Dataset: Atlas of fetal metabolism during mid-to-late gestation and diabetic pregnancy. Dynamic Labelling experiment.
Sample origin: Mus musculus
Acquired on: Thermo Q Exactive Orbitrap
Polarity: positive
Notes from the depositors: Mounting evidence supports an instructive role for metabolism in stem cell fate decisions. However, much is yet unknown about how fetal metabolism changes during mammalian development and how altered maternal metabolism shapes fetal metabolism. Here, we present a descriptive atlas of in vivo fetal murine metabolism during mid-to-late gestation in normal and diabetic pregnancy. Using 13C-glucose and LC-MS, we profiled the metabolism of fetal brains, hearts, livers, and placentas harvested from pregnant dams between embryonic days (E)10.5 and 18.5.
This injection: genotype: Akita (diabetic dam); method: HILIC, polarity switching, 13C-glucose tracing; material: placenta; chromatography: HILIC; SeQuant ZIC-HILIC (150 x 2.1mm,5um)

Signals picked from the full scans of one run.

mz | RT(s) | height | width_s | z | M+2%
205.1543 | 640 | 3.0e4 | 17 | - | -
129.1021 | 640 | 5.7e3 | 20 | - | -
121.0647 | 640 | 5.0e3 | 48 | - | -
421.1716 | 640 | 4.7e3 | 174 | - | -
250.9992 | 640 | 3.6e3 | 72 | - | -
151.0751 | 640 | 2.7e3 | 20 | - | -
112.1084 | 644 | 1.3e4 | 140 | - | -
831.1944 | 644 | 7.7e3 | 79 | - | -
149.0958 | 644 | 3.3e3 | 133 | - | -
362.9837 | 647 | 3.5e4 | 17 | - | -
341.0020 | 647 | 2.9e4 | 20 | - | -
384.9655 | 647 | 2.7e4 | 17 | - | -
326.0015 | 647 | 2.4e4 | 17 | - | -
328.0737 | 647 | 2.0e4 | 13 | - | -
406.9473 | 647 | 1.7e4 | 17 | - | -
329.0118 | 647 | 1.4e4 | 17 | - | -
306.0919 | 647 | 1.0e4 | 13 | - | -
263.0863 | 647 | 7.4e3 | 13 | - | -
440.9608 | 647 | 5.6e3 | 13 | - | -
127.0388 | 647 | 5.4e3 | 20 | - | -
266.9656 | 650 | 1.3e4 | 27 | - | -
186.1597 | 650 | 7.4e3 | 37 | - | -
288.9474 | 650 | 5.2e3 | 17 | - | -
387.9756 | 650 | 3.2e3 | 13 | - | -
123.0916 | 650 | 3.1e3 | 20 | - | -
906.5754 | 654 | 6.7e3 | 21 | - | -
137.0706 | 654 | 3.3e3 | 78 | - | -
80.0250 | 654 | 3.2e3 | 133 | - | -
114.1277 | 657 | 3.1e3 | 62 | - | -
128.0816 | 657 | 2.4e3 | 38 | - | -
830.9441 | 661 | 7.8e3 | 24 | - | -
204.1470 | 664 | 1.3e4 | 21 | - | -
158.1284 | 664 | 1.1e4 | 21 | - | -
906.3932 | 664 | 8.6e3 | 14 | - | -
446.8417 | 664 | 3.2e3 | 58 | - | -
322.8657 | 664 | 2.7e3 | 14 | - | -
168.9456 | 668 | 2.2e4 | 136 | - | -
303.9019 | 668 | 5.0e3 | 164 | - | -
362.0215 | 668 | 4.8e3 | 113 | - | -
426.8388 | 668 | 4.1e3 | 116 | - | -
140.1179 | 668 | 3.0e3 | 14 | - | -
85.0764 | 668 | 2.9e3 | 48 | - | -
304.8806 | 668 | 2.7e3 | 24 | - | -
424.8572 | 668 | 2.7e3 | 35 | - | -
241.2154 | 668 | 2.3e3 | 21 | - | -
250.8909 | 671 | 9.5e3 | 123 | - | -
115.1230 | 671 | 4.9e3 | 170 | - | -
118.0819 | 671 | 3.6e3 | 55 | - | -
212.1048 | 675 | 1.5e4 | 55 | - | -
340.8808 | 675 | 1.1e4 | 120 | - | -
140.0370 | 675 | 7.8e3 | 31 | - | -
250.0373 | 675 | 7.7e3 | 21 | - | -
218.1491 | 675 | 4.0e3 | 14 | - | -
197.1167 | 675 | 2.5e3 | 24 | - | -
400.8551 | 675 | 2.3e3 | 24 | - | -
274.9092 | 678 | 2.6e4 | 129 | - | -
301.1511 | 678 | 2.1e4 | 17 | - | -
122.0267 | 678 | 9.6e3 | 31 | - | -
266.8959 | 678 | 4.9e3 | 123 | - | -
380.8728 | 678 | 4.3e3 | 123 | - | -
163.1073 | 678 | 4.3e3 | 17 | - | -
129.9567 | 678 | 3.9e3 | 143 | - | -
300.1909 | 678 | 3.6e3 | 24 | - | -
357.9879 | 678 | 3.3e3 | 110 | - | -
186.1849 | 678 | 2.7e3 | 28 | - | -
545.9777 | 682 | 2.3e4 | 17 | - | -
405.0077 | 682 | 1.7e4 | 14 | - | -
155.0786 | 682 | 1.5e4 | 28 | - | -
567.9593 | 682 | 1.5e4 | 17 | - | -
279.6851 | 682 | 1.4e4 | 24 | 2 | -
177.0605 | 682 | 1.3e4 | 20 | - | -
213.1201 | 682 | 9.6e3 | 17 | - | -
589.9410 | 682 | 7.8e3 | 14 | - | -
184.8884 | 682 | 6.8e3 | 48 | - | -
217.0529 | 682 | 5.6e3 | 17 | - | -
444.2684 | 682 | 3.9e3 | 24 | - | -
174.1120 | 682 | 3.1e3 | 31 | - | -
371.0221 | 682 | 3.1e3 | 24 | - | -
123.0915 | 682 | 2.7e3 | 17 | - | -
70.0657 | 685 | 1.2e4 | 24 | - | -
243.9357 | 685 | 3.7e3 | 143 | - | -
126.0660 | 685 | 3.2e3 | 65 | - | -
344.8907 | 689 | 8.1e3 | 126 | - | -
356.8543 | 689 | 3.3e3 | 62 | - | -
341.0018 | 692 | 1.8e4 | 14 | - | -
239.1130 | 692 | 1.0e4 | 18 | - | -
145.1332 | 692 | 7.5e3 | 24 | - | -
118.0819 | 692 | 5.4e3 | 61 | - | -
264.8882 | 692 | 4.4e3 | 106 | - | -
266.9137 | 695 | 1.0e4 | 174 | - | -
831.0288 | 695 | 5.5e3 | 27 | - | -
300.9272 | 695 | 4.6e3 | 126 | - | -
322.8657 | 695 | 3.5e3 | 78 | - | -
346.8797 | 695 | 3.4e3 | 140 | - | -
164.0079 | 695 | 3.2e3 | 17 | - | -
199.0959 | 695 | 2.8e3 | 24 | - | -
78.9561 | 695 | 2.6e3 | 52 | - | -
350.2270 | 699 | 1.8e4 | 20 | - | -
659.8236 | 699 | 6.9e3 | 41 | - | -
119.0853 | 699 | 6.0e3 | 27 | - | -
